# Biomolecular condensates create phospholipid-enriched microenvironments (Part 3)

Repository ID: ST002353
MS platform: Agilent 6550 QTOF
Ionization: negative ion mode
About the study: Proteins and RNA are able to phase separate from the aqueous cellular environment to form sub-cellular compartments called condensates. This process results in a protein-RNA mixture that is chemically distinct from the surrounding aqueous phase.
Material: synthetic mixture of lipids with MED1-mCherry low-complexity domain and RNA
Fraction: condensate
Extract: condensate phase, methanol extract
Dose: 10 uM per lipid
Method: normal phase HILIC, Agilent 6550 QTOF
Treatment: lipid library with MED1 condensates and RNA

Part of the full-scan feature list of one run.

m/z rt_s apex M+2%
396.867 1282 2.0e4 -
369.060 1286 2.1e4 -
76.970 1289 2.1e4 -
289.273 1291 2.9e4 -
234.158 1291 2.1e4 -
356.007 1292 2.9e4 -
123.013 1293 2.0e4 -
408.938 1294 1.9e4 -
156.003 1304 2.3e4 -
345.999 1309 4.0e4 -
123.012 1309 1.9e4 -
327.081 1319 1.8e4 -
232.979 1321 1.9e4 -
187.974 1332 1.8e4 -
288.950 1346 1.4e4 -
136.992 1349 1.3e4 -
211.134 1360 1.1e4 -
304.927 1365 1.2e4 -
694.826 1365 1.1e4 -
137.992 1366 1.3e4 -
378.943 1367 1.5e4 -
427.882 1367 1.3e4 -
407.940 1368 1.7e4 -
233.082 1368 1.6e4 -
127.077 1368 1.2e4 -
260.919 1369 4.3e4 -
292.946 1369 4.0e4 -
647.825 1369 1.6e4 -
396.866 1370 2.8e4 -
294.890 1370 1.7e4 -
366.927 1370 1.5e4 -
346.935 1370 1.3e4 -
253.144 1370 1.2e4 -
303.185 1371 1.5e4 -
589.854 1372 3.9e4 -
482.886 1372 3.6e4 -
666.831 1372 2.2e4 -
441.873 1373 4.4e4 -
543.850 1373 2.9e4 -
454.888 1374 3.8e4 -
273.937 1374 3.1e4 -
499.894 1374 2.2e4 -
545.847 1374 2.0e4 -
278.929 1374 1.3e4 -
605.859 1374 1.3e4 -
157.001 1375 1.5e4 -
188.972 1375 1.4e4 -
233.925 1376 3.8e4 -
562.857 1376 3.5e4 -
561.860 1376 2.5e4 -
363.933 1376 2.3e4 -
285.985 1376 2.2e4 -
693.828 1376 1.8e4 -
234.923 1377 3.4e4 -
274.934 1377 2.9e4 -
442.871 1377 2.7e4 -
320.118 1377 2.6e4 -
378.913 1377 2.5e4 -
602.868 1377 2.1e4 -
648.822 1377 2.1e4 -
601.871 1377 1.8e4 -
361.898 1377 1.8e4 -
405.902 1377 1.3e4 -
362.895 1378 3.3e4 -
290.948 1378 3.3e4 -
586.859 1378 2.6e4 -
293.891 1378 2.2e4 -
286.954 1379 4.0e4 -
406.902 1379 1.8e4 -
248.938 1379 1.8e4 -
796.802 1379 1.6e4 -
544.847 1380 4.5e4 -
408.937 1380 3.5e4 -
692.828 1380 3.4e4 -
500.887 1380 1.7e4 -
590.852 1381 2.5e4 -
285.989 1381 2.3e4 -
247.940 1381 2.0e4 -
690.833 1381 1.4e4 -
271.940 1382 3.8e4 -
497.898 1382 3.5e4 -
795.804 1382 1.6e4 -
691.830 1383 3.1e4 -
453.998 1383 3.0e4 -
285.987 1383 2.5e4 -
315.948 1383 2.4e4 -
665.834 1383 1.9e4 -
453.892 1383 1.9e4 -
311.902 1383 1.6e4 -
487.877 1383 1.6e4 -
304.927 1383 1.4e4 -
274.076 1383 1.4e4 -
424.913 1384 2.3e4 -
312.902 1384 1.7e4 -
405.159 1385 3.0e4 -
168.965 1385 1.6e4 -
260.956 1386 2.5e4 -
198.955 1389 3.4e4 -
301.932 1389 3.2e4 -
423.916 1390 1.6e4 -
488.052 1391 1.8e4 -
187.974 1391 1.7e4 -
381.977 1391 1.6e4 -
275.935 1393 1.6e4 -
121.031 1395 1.7e4 -
330.919 1397 2.2e4 -
486.053 1398 1.8e4 -
505.061 1401 4.5e4 -
313.055 1401 2.0e4 -
261.109 1402 3.0e4 -
303.929 1402 1.9e4 -
303.188 1415 2.5e4 -
212.971 1418 3.3e4 -
303.192 1421 2.5e4 -
308.107 1422 3.5e4 -
233.080 1424 3.1e4 -
387.025 1426 1.9e4 -
303.929 1430 1.7e4 -
612.208 1433 2.0e4 -
123.012 1445 1.7e4 -
261.074 1451 1.5e4 -
145.039 1453 2.3e4 -
289.265 1455 1.4e4 -
137.992 1456 1.5e4 -
262.069 1472 2.6e4 -
265.144 1473 1.3e4 -
247.094 1477 3.6e4 -
294.091 1481 2.3e4 -
373.009 1492 2.1e4 -
123.012 1502 1.4e4 -
152.007 1505 1.7e4 -
132.923 1510 1.4e4 -
156.003 1512 1.1e4 -
123.012 1516 1.1e4 -
256.978 1521 1.1e4 -
335.047 1524 2.6e4 -
167.019 1525 1.3e4 -
349.063 1526 1.7e4 -
357.028 1527 1.2e4 -
164.985 1534 3.5e4 -
178.004 1536 1.7e4 -
263.164 1537 5.7e3 -
61.018 1538 1.3e4 -
663.134 1538 8.5e3 -
163.988 1539 1.8e4 -
641.152 1539 1.0e4 -
649.119 1539 5.8e3 -
179.000 1540 3.3e4 -
627.137 1540 9.3e3 -
165.984 1542 5.2e3 -
236.038 1542 4.5e3 -
324.992 1542 3.8e3 -
403.021 1542 3.8e3 -
208.992 1543 2.2e4 -
419.107 1543 4.2e3 -
166.022 1543 3.8e3 -
296.009 1544 2.0e4 -
145.037 1544 8.0e3 -
269.004 1544 7.1e3 -
253.999 1544 6.5e3 -
180.001 1544 3.9e3 -
207.995 1545 1.4e4 -
341.009 1545 1.1e4 -
388.990 1545 4.2e3 -
297.006 1546 2.0e4 17
252.003 1546 1.8e4 -
355.027 1546 1.2e4 -
251.006 1546 8.8e3 -
268.013 1546 8.6e3 -
207.000 1546 5.8e3 -
277.999 1546 5.1e3 -
278.996 1546 4.3e3 -
321.005 1546 4.3e3 -
701.090 1546 4.1e3 -
299.993 1546 3.7e3 -
252.999 1547 2.3e4 -
222.011 1547 1.6e4 -
354.031 1547 1.3e4 -
295.011 1547 1.2e4 -
130.994 1547 1.0e4 -
209.992 1547 7.8e3 -
339.018 1547 7.0e3 -
337.016 1547 3.9e3 -
322.006 1547 3.8e3 -
403.018 1547 3.3e3 -
310.024 1548 3.4e4 -
266.018 1548 2.8e4 -
223.010 1548 2.0e4 -
309.027 1548 1.8e4 -
254.994 1548 8.3e3 -
210.988 1548 8.2e3 -
225.003 1548 7.7e3 -
312.022 1548 6.6e3 -
352.033 1548 4.1e3 -
323.002 1548 4.1e3 -
160.026 1548 3.1e3 -
267.014 1549 3.3e4 -
172.030 1549 6.7e3 -
308.036 1549 6.0e3 -
281.034 1549 4.8e3 -
172.987 1549 3.2e3 -
324.037 1549 3.1e3 -
196.987 1549 3.0e3 -
233.043 1550 2.7e4 -
353.033 1550 9.9e3 -
679.108 1550 6.9e3 -
215.044 1550 6.4e3 -
251.010 1550 5.8e3 -
665.093 1550 5.3e3 -
463.180 1550 5.2e3 -
293.013 1550 4.9e3 -
205.030 1550 3.6e3 -
235.041 1551 1.2e4 -
204.943 1551 4.6e3 -
633.186 1551 4.5e3 -
658.129 1551 3.5e3 -
620.173 1551 3.2e3 -
225.185 1551 2.8e3 -
280.042 1552 4.9e3 -
281.041 1553 4.6e3 -
671.141 1553 4.2e3 -
419.037 1553 3.7e3 -
197.022 1554 5.4e3 -
644.114 1554 3.4e3 -
243.990 1554 3.0e3 -
681.067 1555 7.3e3 -
717.064 1555 4.4e3 -
280.199 1555 3.8e3 -
280.984 1555 3.3e3 -
179.015 1556 8.5e3 -
695.082 1556 8.0e3 -
183.139 1556 4.5e3 -
42.002 1557 2.0e4 -
164.041 1557 1.6e4 -
118.035 1557 6.2e3 -
289.179 1557 5.1e3 -
443.188 1557 4.3e3 -
719.023 1557 4.3e3 -
442.191 1557 3.7e3 -
365.035 1558 1.0e4 -
249.185 1558 9.9e3 -
436.979 1558 9.8e3 -
368.215 1558 8.2e3 -
351.180 1558 7.4e3 -
138.020 1558 5.7e3 -
127.041 1558 5.2e3 -
205.013 1558 5.2e3 -
485.200 1558 5.1e3 -
214.050 1558 5.0e3 -
136.016 1558 4.6e3 -
438.981 1558 4.6e3 -
146.990 1558 3.4e3 -
369.193 1559 1.8e4 -
418.031 1559 1.6e4 -
167.071 1559 1.5e4 -
281.157 1559 1.5e4 -
339.181 1559 1.5e4 -
265.180 1559 1.4e4 -
404.952 1559 1.4e4 -
179.071 1559 1.4e4 -
145.097 1559 1.3e4 -
229.012 1559 1.3e4 -
655.420 1559 1.2e4 -
228.134 1559 1.1e4 -
297.170 1559 1.1e4 -
395.243 1559 1.1e4 -
711.056 1559 1.1e4 -
235.096 1559 1.1e4 -
367.176 1559 1.0e4 -
279.160 1559 1.0e4 -
209.082 1559 8.9e3 -
249.112 1559 8.5e3 -
236.104 1559 8.5e3 -
697.042 1559 8.1e3 -
213.113 1559 8.1e3 -
198.040 1559 8.0e3 -
255.124 1559 7.9e3 -
368.998 1559 7.8e3 -
283.118 1559 7.8e3 -
388.980 1559 7.5e3 -
254.147 1559 7.4e3 -
299.150 1559 7.0e3 -
327.181 1559 6.9e3 -
226.147 1559 6.9e3 -
353.193 1559 6.4e3 -
267.123 1559 6.3e3 -
266.149 1559 6.2e3 -
266.111 1559 6.1e3 -
749.012 1559 6.1e3 -
183.065 1559 6.0e3 -
341.196 1559 5.6e3 -
202.038 1559 5.5e3 -
285.990 1559 5.1e3 -
183.102 1559 4.9e3 -
981.018 1559 4.9e3 -
177.092 1559 4.6e3 -
280.161 1559 4.4e3 -
484.203 1559 4.4e3 -
313.165 1559 4.3e3 -
355.164 1559 4.2e3 -
463.014 1559 4.2e3 -
308.160 1559 3.7e3 -
366.996 1560 3.2e4 -
381.011 1560 2.0e4 -
673.100 1560 1.6e4 -
237.147 1560 1.6e4 -
325.166 1560 1.5e4 -
151.076 1560 1.1e4 -
155.071 1560 1.0e4 -
227.093 1560 9.3e3 -
345.151 1560 8.9e3 -
345.053 1560 8.4e3 -
168.030 1560 8.2e3 -
211.098 1560 8.1e3 -
283.058 1560 7.6e3 -
183.004 1560 7.2e3 -
304.116 1560 7.1e3 -
253.106 1560 7.1e3 -
101.024 1560 7.0e3 -
282.106 1560 6.5e3 -
267.087 1560 6.3e3 -
356.171 1560 5.8e3 -
107.018 1560 5.6e3 -
165.092 1560 5.2e3 -
321.119 1560 4.9e3 -
687.114 1560 4.8e3 -
220.103 1560 4.2e3 -
169.087 1560 4.1e3 -
351.022 1561 1.8e4 -
399.200 1561 1.7e4 -
659.086 1561 1.6e4 -
416.199 1561 1.3e4 -
347.168 1561 1.1e4 -
398.203 1561 9.2e3 -
428.214 1561 8.0e3 -
243.152 1561 7.4e3 -
173.081 1561 7.2e3 -
285.170 1561 7.2e3 -
649.159 1561 7.2e3 -
295.179 1561 7.1e3 -
635.144 1562 2.7e4 -
280.044 1562 8.6e3 -
168.011 1562 5.0e3 -
177.055 1562 4.8e3 -
657.126 1563 1.5e4 -
163.040 1563 1.3e4 -
332.041 1563 1.1e4 -
973.156 1563 9.6e3 -
204.035 1563 7.6e3 -
951.175 1563 7.1e3 -
161.936 1563 6.3e3 -
147.067 1563 5.2e3 -
207.046 1563 4.9e3 -
621.130 1564 4.5e4 -
115.040 1564 1.2e4 -
162.043 1564 9.5e3 -
971.198 1564 7.8e3 -
251.013 1564 7.4e3 -
127.002 1564 6.4e3 -
225.079 1564 5.5e3 -
137.025 1564 5.5e3 -
643.111 1565 2.4e4 -
201.027 1565 8.6e3 -
212.137 1565 7.7e3 -
674.040 1565 6.6e3 -
87.009 1566 8.9e3 -
287.035 1566 8.4e3 -
249.037 1566 7.8e3 -
103.039 1566 7.6e3 -
213.149 1566 7.1e3 -
213.036 1566 6.3e3 -
366.014 1566 5.3e3 -
349.057 1567 1.5e4 -
288.034 1567 1.1e4 -
351.047 1567 1.0e4 -
325.196 1567 8.8e3 -
320.055 1567 6.4e3 -
281.039 1568 8.2e3 -
259.110 1568 7.2e3 -
949.216 1568 6.3e3 -
103.024 1569 2.1e4 -
203.035 1569 9.6e3 -
328.084 1569 9.5e3 -
203.946 1569 7.0e3 -
408.993 1569 6.2e3 -
333.037 1570 7.6e3 -
166.062 1570 6.7e3 -
320.060 1570 6.3e3 -
387.021 1570 6.1e3 -
650.101 1570 5.9e3 -
935.201 1571 1.8e4 -
463.116 1571 8.9e3 -
205.021 1571 8.0e3 -
81.071 1571 6.2e3 -
153.014 1572 1.0e4 -
187.063 1572 1.0e4 -
231.140 1572 9.2e3 -
281.043 1572 8.5e3 -
444.109 1572 6.9e3 -
247.040 1572 6.4e3 -
